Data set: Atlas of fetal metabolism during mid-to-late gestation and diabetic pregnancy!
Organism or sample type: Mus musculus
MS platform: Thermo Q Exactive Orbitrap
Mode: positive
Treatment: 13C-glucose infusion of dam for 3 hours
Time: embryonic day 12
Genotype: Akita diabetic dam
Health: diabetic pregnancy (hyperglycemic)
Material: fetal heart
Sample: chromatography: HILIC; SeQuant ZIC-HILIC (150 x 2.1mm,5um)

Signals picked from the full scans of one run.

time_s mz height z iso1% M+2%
692 213.1115 4.7e3 - - -
695 598.0660 1.3e5 1 33 21
695 174.1596 7.4e4 - - -
695 603.0218 5.6e4 1 34 23
695 604.0861 3.8e4 - - -
695 162.9286 3.1e4 - - -
695 405.0079 3.1e4 - - -
695 601.0760 2.9e4 1 43 28
695 625.0037 2.6e4 - - -
695 290.0335 2.1e4 - - -
695 422.0344 1.7e4 - - -
695 609.0422 1.5e4 - - -
695 229.1537 1.2e4 - - -
695 405.1978 1.0e4 - - -
695 340.2215 7.8e3 - - -
695 152.0702 6.9e3 - - -
695 188.0265 6.5e3 - - -
695 171.1200 6.1e3 - - -
695 104.0825 5.9e3 - - -
695 150.0263 5.8e3 - - -
695 288.2522 5.5e3 - - -
695 134.0445 5.4e3 - - -
695 183.1375 5.2e3 - - -
699 212.1273 6.0e4 - - -
699 212.0582 4.0e4 - - -
699 212.1363 2.5e4 - - -
699 228.1698 1.2e4 - - -
699 218.8947 7.9e3 - - -
699 275.2069 7.5e3 - - -
702 297.2890 1.4e4 - - -
702 298.2731 1.1e4 - - -
702 243.1568 1.0e4 - - -
702 290.2678 1.0e4 - - -
702 161.1499 8.2e3 - - -
702 163.0749 7.1e3 - - -
702 197.0081 7.0e3 - - -
702 281.0863 6.8e3 - - -
702 198.1484 6.1e3 - - -
702 320.2169 6.0e3 - - -
702 316.2834 5.8e3 - - -
702 234.0642 5.3e3 - - -
702 118.0818 4.9e3 - - -
702 188.9572 4.9e3 - - -
705 372.2147 5.3e4 1 16 -
705 183.1099 4.6e4 - - -
705 205.0919 2.6e4 - - -
705 212.1150 2.2e4 - - -
705 164.1277 1.9e4 - - -
705 196.1174 1.4e4 - - -
705 212.0187 1.3e4 - - -
705 162.1251 1.1e4 - - -
705 218.1494 8.1e3 - - -
705 195.9823 7.2e3 - - -
705 175.1630 7.0e3 - - -
709 194.0977 7.7e3 - - -
709 201.1230 6.4e3 - - -
709 140.0209 5.9e3 - - -
712 254.1604 1.4e4 - - -
712 106.9716 7.2e3 - - -
712 204.1592 6.1e3 - - -
712 194.9968 5.7e3 - - -
715 144.9271 4.0e4 - - -
715 203.9552 2.8e4 - - -
715 186.9436 2.2e4 - - -
715 212.0719 2.2e4 - - -
715 184.8886 1.7e4 - - -
715 215.0758 1.2e4 - - -
715 487.2114 1.1e4 - - -
715 202.0680 1.0e4 - - -
715 184.9196 1.0e4 - - -
715 126.0524 9.3e3 - - -
715 187.0959 8.4e3 - - -
715 136.0754 7.1e3 - - -
715 208.9341 7.0e3 - - -
715 227.1381 6.3e3 - - -
715 207.1333 5.8e3 - - -
715 220.1323 5.0e3 - - -
715 184.9656 4.7e3 - - -
715 274.9352 4.6e3 - - -
719 369.1229 1.0e4 - - -
719 203.9332 7.5e3 - - -
719 373.9932 7.4e3 - - -
719 224.8809 6.5e3 - - -
719 140.9711 6.4e3 - - -
719 78.9561 6.0e3 - - -
719 334.0008 5.9e3 - - -
719 211.8470 5.6e3 - - -
722 325.1593 1.4e5 1 15 -
722 347.1411 4.7e4 - - -
722 162.9065 2.1e4 - - -
725 200.9675 6.9e3 - - -
725 166.0494 4.7e3 - - -
729 297.9593 1.1e4 - - -
729 219.9825 1.1e4 - - -
729 244.9321 8.2e3 - - -
729 273.9590 8.0e3 - - -
729 322.9089 7.7e3 - - -
729 261.1908 6.3e3 - - -
732 266.9140 6.4e3 - - -
735 212.0135 2.8e4 - - -
735 146.1285 7.8e3 - - -
735 284.1958 5.2e3 - - -
739 212.1308 3.7e4 - - -
739 84.0807 2.5e4 - - -
739 230.1967 6.8e3 - - -
742 147.0923 7.0e4 - - -
742 147.1304 4.2e4 - - -
742 311.0342 1.6e4 - - -
742 331.0153 8.4e3 - - -
746 212.1050 7.6e4 - - -
746 147.0647 7.3e4 - - -
746 212.0614 7.2e4 - - -
746 251.1342 3.5e4 1 17 -
746 289.0525 3.4e4 - - -
746 147.1355 3.0e4 - - -
746 207.0504 3.0e4 - - -
746 249.0664 2.0e4 - - -
746 147.0973 1.7e4 - - -
746 285.0685 1.4e4 - - -
746 273.0673 1.2e4 - - -
746 469.0137 1.2e4 - - -
746 212.1223 1.1e4 - - -
746 277.1982 1.1e4 - - -
746 353.2056 9.9e3 - - -
746 443.1446 8.6e3 - - -
746 216.1226 7.8e3 - - -
746 264.1583 7.4e3 - - -
746 244.0961 7.1e3 - - -
746 169.0706 7.0e3 - - -
746 385.2430 6.7e3 - - -
746 205.1178 6.4e3 - - -
746 218.1100 6.1e3 - - -
746 110.0601 5.6e3 - - -
749 148.1095 1.0e5 - - -
749 315.1991 9.5e4 1 14 -
749 337.1809 7.7e4 1 11 -
749 359.1630 7.3e4 - - -
749 191.1021 7.2e4 - - -
749 185.0682 7.1e4 - - -
749 231.0685 6.5e4 - - -
749 267.1119 6.0e4 1 15 -
749 84.0812 5.5e4 - - -
749 226.0855 4.2e4 - - -
749 266.0778 3.9e4 - - -
749 402.1631 3.6e4 - - -
749 129.1020 3.5e4 - - -
749 212.0528 3.4e4 - - -
749 331.1637 3.3e4 - - -
749 212.1081 2.9e4 - - -
749 315.1867 2.7e4 - - -
749 207.0914 2.7e4 - - -
749 317.2171 2.7e4 - - -
749 267.0707 2.6e4 - - -
749 173.1089 2.4e4 - - -
749 423.1813 2.4e4 - - -
749 225.0514 2.3e4 - - -
749 340.1883 2.3e4 - - -
749 212.1173 2.3e4 - - -
749 337.1686 2.1e4 - - -
749 210.1079 2.0e4 - - -
749 527.2494 1.7e4 - - -
749 477.2693 1.6e4 - - -
749 229.0735 1.5e4 - - -
749 413.1629 1.5e4 - - -
749 112.0757 1.3e4 - - -
749 307.0501 1.1e4 - - -
749 435.1576 1.1e4 - - -
749 204.1338 1.0e4 - - -
749 396.1460 1.0e4 - - -
749 347.0732 1.0e4 - - -
749 200.1831 9.3e3 - - -
749 289.0405 9.1e3 - - -
749 271.2258 8.5e3 - - -
749 385.0270 8.2e3 - - -
749 150.0757 8.2e3 - - -
749 300.1937 8.1e3 - - -
749 416.0264 7.5e3 - - -
749 225.0894 7.2e3 - - -
749 229.1987 7.0e3 - - -
749 380.1696 7.0e3 - - -
749 118.0723 6.8e3 - - -
749 108.0809 6.7e3 - - -
749 172.1101 6.5e3 - - -
749 274.2729 6.3e3 - - -
749 215.1382 6.3e3 - - -
752 212.1284 8.2e4 1 7 -
752 147.1172 5.7e4 - - -
752 209.0742 4.0e4 - - -
752 353.1459 2.6e4 - - -
752 147.1259 1.6e4 - - -
752 195.0909 1.0e4 - - -
752 370.2323 9.2e3 - - -
752 291.0779 9.0e3 - - -
752 424.1445 7.9e3 - - -
752 447.0307 7.5e3 - - -
752 127.1116 7.3e3 - - -
752 170.0917 7.1e3 - - -
752 187.1073 7.0e3 - - -
752 211.1688 6.8e3 - - -
752 232.1172 6.7e3 - - -
752 187.1323 5.7e3 - - -
755 322.0757 1.7e5 1 13 -
755 344.0574 7.3e4 - - -
755 212.1028 5.0e4 - - -
755 174.1233 2.8e4 - - -
755 212.0514 2.6e4 - - -
755 468.1809 2.5e4 - - -
755 369.0550 1.8e4 - - -
755 256.1748 1.7e4 - - -
755 363.0451 1.4e4 - - -
755 238.1792 1.3e4 - - -
755 291.0229 1.3e4 - - -
755 188.0914 1.1e4 - - -
755 462.2459 8.5e3 - - -
755 246.2421 6.8e3 - - -
755 211.0717 6.3e3 - - -
755 336.1915 6.1e3 - - -
755 508.0011 5.3e3 - - -
759 257.1793 8.9e4 - - -
759 252.1627 6.1e4 - - -
759 253.1658 4.4e4 - - -
759 254.1691 3.1e4 - - -
759 366.0394 1.4e4 - - -
759 257.1681 1.2e4 - - -
759 297.0399 1.2e4 - - -
759 198.1119 9.9e3 - - -
759 128.0704 9.7e3 - - -
759 255.1726 9.7e3 - - -
759 262.1427 9.3e3 - - -
759 212.3411 8.7e3 - - -
759 267.0589 7.1e3 - - -
759 286.2002 6.8e3 - - -
759 272.2575 6.2e3 - - -
759 153.0503 6.2e3 - - -
759 388.3407 5.7e3 - - -
762 212.0579 7.0e4 - - -
762 212.0807 3.2e4 - - -
762 212.1754 3.1e4 - - -
762 208.1541 8.2e3 - - -
762 330.2009 7.5e3 - - -
762 172.1691 7.5e3 - - -
762 150.0263 6.5e3 - - -
765 247.0426 8.9e3 - - -
765 180.1014 8.0e3 - - -
765 111.0805 5.6e3 - - -
769 128.0817 1.4e4 - - -
769 193.0013 1.2e4 - - -
769 143.0700 6.0e3 - - -
769 206.1387 6.0e3 - - -
772 175.1431 5.9e4 - - -
772 175.1088 5.8e4 - - -
772 125.0377 7.8e3 - - -
772 201.9724 7.6e3 - - -
772 421.3203 7.2e3 - - -
772 183.1375 6.5e3 - - -
775 157.1696 3.4e4 - - -
775 175.1334 1.6e4 - - -
775 175.0591 1.3e4 - - -
775 187.0959 8.8e3 - - -
775 394.1878 7.1e3 - - -
775 300.2008 6.4e3 - - -
775 415.2097 5.9e3 - - -
775 315.1483 5.4e3 - - -
778 175.0559 7.0e4 - - -
778 175.0861 2.8e4 - - -
778 175.0975 2.6e4 - - -
778 178.1285 1.7e4 - - -
778 130.0972 1.2e4 - - -
778 184.9656 7.9e3 - - -
778 284.1958 7.4e3 - - -
778 182.1170 7.0e3 - - -
778 396.9145 6.7e3 - - -
778 81.0174 6.5e3 - - -
778 331.0010 5.9e3 - - -
782 386.2053 1.4e5 1 16 -
782 219.0821 1.4e5 1 8 -
782 158.0920 1.0e5 1 8 -
782 152.0469 1.0e5 - - -
782 252.1434 4.1e4 - - -
782 219.1079 2.9e4 - - -
782 70.0650 2.4e4 - - -
782 259.0744 2.3e4 - - -
782 238.1139 2.0e4 - - -
782 295.0766 1.9e4 - - -
782 212.0777 1.8e4 - - -
782 276.0733 1.6e4 - - -
782 166.0640 1.6e4 - - -
782 349.2291 1.5e4 - - -
782 237.0804 1.5e4 - - -
782 179.0900 1.4e4 - - -
782 371.2113 1.3e4 - - -
782 201.1151 1.2e4 - - -
782 408.1873 1.2e4 - - -
782 244.9321 1.1e4 - - -
782 163.0749 9.1e3 - - -
782 190.1435 8.4e3 - - -
782 266.9138 8.0e3 - - -
782 135.0802 7.6e3 - - -
782 156.9802 7.3e3 - - -
782 201.1231 7.2e3 - - -
782 171.1200 6.6e3 - - -
782 342.1687 6.4e3 - - -
782 314.1782 6.3e3 - - -
782 185.1279 5.7e3 - - -
785 175.1264 1.0e5 - - -
785 123.0402 5.2e4 1 13 -
785 180.0439 4.7e4 - - -
785 254.0915 2.6e4 - - -
785 213.0742 2.4e4 - - -
785 175.3035 1.4e4 - - -
785 317.0586 1.3e4 - - -
785 235.0558 1.1e4 - - -
785 157.1080 8.7e3 - - -
785 189.1480 8.5e3 - - -
785 295.1179 8.1e3 - - -
785 100.0395 7.8e3 - - -
785 198.0968 7.0e3 - - -
785 319.0292 6.9e3 - - -
785 220.1322 6.0e3 - - -
785 73.0632 5.8e3 - - -
785 164.0081 5.4e3 - - -
785 213.1116 5.4e3 - - -
788 132.0765 4.5e4 - - -
788 175.1248 3.5e4 - - -
788 175.1361 2.7e4 - - -
788 165.0671 1.0e4 - - -
788 156.9902 9.4e3 - - -
788 216.1590 7.3e3 - - -
788 198.1485 7.1e3 - - -
788 384.2197 6.8e3 - - -
788 240.1701 6.7e3 - - -
788 127.1116 6.4e3 - - -
788 183.9743 6.0e3 - - -
792 137.0706 1.3e5 - - -
792 175.0565 5.7e4 - - -
792 212.0115 3.8e4 - - -
792 175.1035 2.4e4 - - -
792 175.1309 2.2e4 - - -
792 212.0736 2.1e4 - - -
792 212.1111 1.6e4 - - -
792 158.9215 8.6e3 - - -
792 134.0808 7.1e3 - - -
792 596.2887 6.9e3 - - -
792 91.0540 6.2e3 - - -
792 125.0959 5.8e3 - - -
792 274.2729 5.8e3 - - -
792 194.9968 5.6e3 - - -
795 275.0901 1.8e4 - - -
795 255.0967 1.4e4 - - -
795 203.0060 1.3e4 - - -
795 336.9137 1.1e4 - - -
798 280.2625 1.7e5 1 15 -
798 299.3046 6.4e4 - - -
798 297.2890 2.6e4 - - -
798 296.2572 2.0e4 - - -
798 298.2730 1.8e4 - - -
798 163.0324 1.5e4 - - -
798 284.2938 9.8e3 - - -
798 139.0750 7.1e3 - - -
798 316.2834 6.5e3 - - -
798 272.0320 6.4e3 - - -
798 376.0164 6.4e3 - - -
798 124.0410 6.3e3 - - -
798 118.0906 4.9e3 - - -
802 212.1364 2.3e4 - - -
802 175.1510 1.7e4 - - -
802 322.9089 9.0e3 - - -
802 140.0209 7.3e3 - - -
802 92.0709 6.5e3 - - -
802 227.1996 5.6e3 - - -
805 320.2168 1.2e5 1 34 20
805 326.2368 5.0e4 - - -
805 323.2269 2.1e4 - - -
805 212.1385 1.8e4 - - -
805 178.9857 1.1e4 - - -
805 342.2006 5.7e3 - - -
808 212.1760 2.8e4 - - -
808 180.9036 6.8e3 - - -
808 325.2333 6.8e3 - - -
808 362.0219 5.5e3 - - -
808 129.0656 5.1e3 - - -
812 222.9204 7.0e3 - - -
812 313.9821 4.8e3 - - -
812 321.9122 4.4e3 - - -
815 211.1162 2.7e4 - - -
815 400.2216 8.7e3 - - -
815 399.1431 6.4e3 - - -
815 187.1324 5.3e3 - - -
815 164.1359 4.5e3 - - -
818 190.1313 2.0e4 - - -
818 144.1128 1.3e4 - - -
818 189.1430 1.2e4 - - -
818 200.9674 7.6e3 - - -
818 233.0980 7.4e3 - - -
818 318.9377 4.7e3 - - -
822 189.1480 6.8e3 - - -
822 208.9341 5.6e3 - - -
822 216.1952 5.0e3 - - -
822 241.0851 4.5e3 - - -
822 323.1686 4.3e3 - - -
